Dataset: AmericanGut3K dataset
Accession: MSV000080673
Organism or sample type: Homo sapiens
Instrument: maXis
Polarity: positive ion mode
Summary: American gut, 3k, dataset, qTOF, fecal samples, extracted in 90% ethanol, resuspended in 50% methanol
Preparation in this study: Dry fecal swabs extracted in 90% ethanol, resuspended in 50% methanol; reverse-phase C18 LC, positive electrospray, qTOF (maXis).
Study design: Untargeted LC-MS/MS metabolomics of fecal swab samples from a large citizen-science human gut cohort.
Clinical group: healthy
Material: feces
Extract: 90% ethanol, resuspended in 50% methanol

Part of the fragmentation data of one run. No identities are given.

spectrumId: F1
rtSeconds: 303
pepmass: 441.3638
mz_array: [119.0912,171.0087,172.1386,184.0384,188.1067,338.3056,339.3072,358.1023,439.2475,441.3668]
intensity_array: [8,6,6,6,8,100,26,7,11,18]

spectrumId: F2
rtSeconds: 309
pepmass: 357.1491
mz_array: [81.0289,91.0525,109.0986,125.0994,182.0798,195.1792,231.0797,298.1474,314.1602,332.1935]
intensity_array: [61,59,54,65,50,48,65,57,65,100]

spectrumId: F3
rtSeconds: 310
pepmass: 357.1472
mz_array: [95.0841,238.1058,281.1517,285.9058,287.2094,314.1822,332.1950,333.1609,355.2556,357.1462]
intensity_array: [9,6,7,6,7,12,10,6,17,100]

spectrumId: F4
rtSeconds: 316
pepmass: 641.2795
mz_array: [199.1475,259.1704,399.2122,401.1922,579.2764,580.2789,581.2506,582.2507,639.2992,641.2816]
intensity_array: [23,10,6,6,17,7,19,8,50,100]

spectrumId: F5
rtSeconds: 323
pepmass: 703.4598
mz_array: [135.1176,337.2516,338.2596,355.2657,356.2705,357.1462,357.2798,371.1620,373.2690,700.4495]
intensity_array: [14,21,16,100,15,29,21,36,54,15]

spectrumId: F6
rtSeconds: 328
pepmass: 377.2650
mz_array: [79.0526,91.0555,151.1403,153.0923,185.1115,186.1420,212.1494,317.2458,358.2655,377.2660]
intensity_array: [6,8,6,7,6,8,9,21,8,100]

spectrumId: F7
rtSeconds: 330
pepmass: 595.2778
mz_array: [135.0193,233.1389,295.1684,415.2035,416.2165,475.2311,476.2199,535.2581,566.3055,595.2762]
intensity_array: [12,11,13,18,11,14,11,24,13,100]

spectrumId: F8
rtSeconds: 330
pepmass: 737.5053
mz_array: [131.0880,167.0879,260.1810,657.3141,659.3640,696.2531,717.3187,717.5174,735.4848,737.5074]
intensity_array: [10,9,7,6,8,6,6,7,8,100]

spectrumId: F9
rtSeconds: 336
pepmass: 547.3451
mz_array: [154.8322,199.0904,231.1743,375.0284,415.2752,503.3160,543.3853,545.3708,545.7980,547.3475]
intensity_array: [1,1,1,1,1,1,1,13,2,100]

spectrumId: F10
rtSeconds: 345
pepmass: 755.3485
mz_array: [159.1161,197.1284,455.2399,515.2573,573.3012,635.3057,693.3581,695.3203,753.3677,755.3502]
intensity_array: [11,9,10,9,11,10,16,20,97,100]

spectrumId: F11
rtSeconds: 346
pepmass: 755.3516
mz_array: [197.1273,456.2430,513.2742,515.2562,633.3376,693.3453,695.3186,696.3281,753.3654,755.3461]
intensity_array: [12,11,13,16,17,32,28,16,96,100]

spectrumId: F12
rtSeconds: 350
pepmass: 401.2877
mz_array: [119.0877,154.0804,221.1884,296.2959,297.2986,298.3086,366.9858,399.3604,401.2854]
intensity_array: [1,1,2,48,12,2,1,5,100]

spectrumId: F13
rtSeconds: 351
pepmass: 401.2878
mz_array: [296.2949,297.2995,298.3026,399.3578,401.2877]
intensity_array: [19,6,1,3,100]

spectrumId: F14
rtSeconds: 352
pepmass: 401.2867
mz_array: [296.2942,297.3013,298.3001,399.3551,401.2870]
intensity_array: [16,4,1,3,100]

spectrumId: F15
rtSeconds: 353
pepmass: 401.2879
mz_array: [296.2941,297.2967,298.3004,383.3200,399.2247,399.2935,399.3569,401.2870]
intensity_array: [13,5,1,1,1,1,2,100]

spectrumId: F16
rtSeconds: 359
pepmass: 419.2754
mz_array: [93.0721,171.1176,239.1877,248.9550,260.2395,299.1816,399.3275,417.2667,417.3252,419.2762]
intensity_array: [6,9,8,8,7,9,8,10,12,100]

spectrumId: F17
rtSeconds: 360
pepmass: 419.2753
mz_array: [159.1136,161.1364,177.1614,197.8404,212.0038,225.1565,299.1429,360.1625,417.2828,419.2803]
intensity_array: [9,10,13,11,10,9,11,9,14,100]

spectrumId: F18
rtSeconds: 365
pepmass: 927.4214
mz_array: [89.0564,117.0683,181.0991,197.1369,207.1165,425.2688,867.4037,868.4059,925.4396,927.4164]
intensity_array: [8,8,9,10,8,13,34,14,38,100]

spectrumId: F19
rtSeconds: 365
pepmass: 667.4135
mz_array: [89.0589,131.0714,133.0858,177.1105,188.1041,247.2066,660.0859,665.4290,665.7565,667.4065]
intensity_array: [90,26,56,68,37,25,25,59,31,100]

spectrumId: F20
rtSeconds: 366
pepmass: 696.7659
mz_array: [89.0596,133.0850,247.2054,517.2747,577.2941,637.3185,638.3237,694.7782,695.1063,696.7604]
intensity_array: [84,100,59,68,69,96,54,73,71,55]

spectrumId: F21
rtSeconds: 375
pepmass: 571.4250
mz_array: [89.0591,133.0856,177.1118,221.1362,227.2004,228.2029,291.2321,553.3952,562.3530,571.4254]
intensity_array: [10,13,6,4,100,17,4,16,4,6]

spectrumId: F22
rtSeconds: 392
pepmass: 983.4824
mz_array: [131.0866,623.3541,744.4072,801.4288,863.4645,922.4774,923.4724,979.4905,981.5032,983.4902]
intensity_array: [11,14,12,11,12,11,22,11,70,100]

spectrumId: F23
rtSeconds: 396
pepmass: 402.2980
mz_array: [111.1152,123.1116,157.1061,207.2172,219.1788,249.2262,251.1637,322.2443,400.2647,402.3017]
intensity_array: [9,7,8,19,9,7,7,7,13,100]

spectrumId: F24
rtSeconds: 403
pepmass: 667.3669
mz_array: [89.0587,254.1398,487.3062,545.3373,547.3231,605.3577,607.3383,608.3508,665.3868,667.3667]
intensity_array: [6,5,5,5,8,5,15,5,29,100]

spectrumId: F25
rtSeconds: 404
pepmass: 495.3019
mz_array: [149.1312,163.1458,252.0549,373.2761,375.2543,376.2503,435.2726,436.2843,437.2930,493.3133]
intensity_array: [29,39,12,16,89,32,100,31,12,36]

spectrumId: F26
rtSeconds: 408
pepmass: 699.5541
mz_array: [143.0882,147.1174,199.1273,281.1683,361.2718,362.2737,363.2841,697.3682,697.4054,697.4464]
intensity_array: [5,5,5,5,100,23,7,10,15,10]

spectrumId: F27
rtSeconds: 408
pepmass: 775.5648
mz_array: [89.0560,175.1476,177.1124,255.2315,256.2333,257.2351,575.4151,757.5279,772.5208,775.5617]
intensity_array: [7,5,11,100,21,8,5,7,5,26]

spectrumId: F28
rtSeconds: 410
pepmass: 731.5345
mz_array: [89.0588,133.0823,199.1472,255.2318,256.2349,311.2699,491.3376,551.3494,713.5162,731.5362]
intensity_array: [13,5,4,100,13,7,4,4,7,17]

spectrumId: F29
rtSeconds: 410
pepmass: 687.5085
mz_array: [89.0582,133.0869,177.1088,255.2313,255.3129,256.2351,669.4749,670.4808,671.4805,687.5099]
intensity_array: [9,10,3,100,2,14,7,3,4,12]

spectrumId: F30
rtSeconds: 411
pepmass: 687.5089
mz_array: [89.0580,133.0847,177.1086,255.2323,256.2367,463.2431,669.4810,670.4952,684.4098,687.5086]
intensity_array: [5,6,7,100,17,3,7,3,3,14]
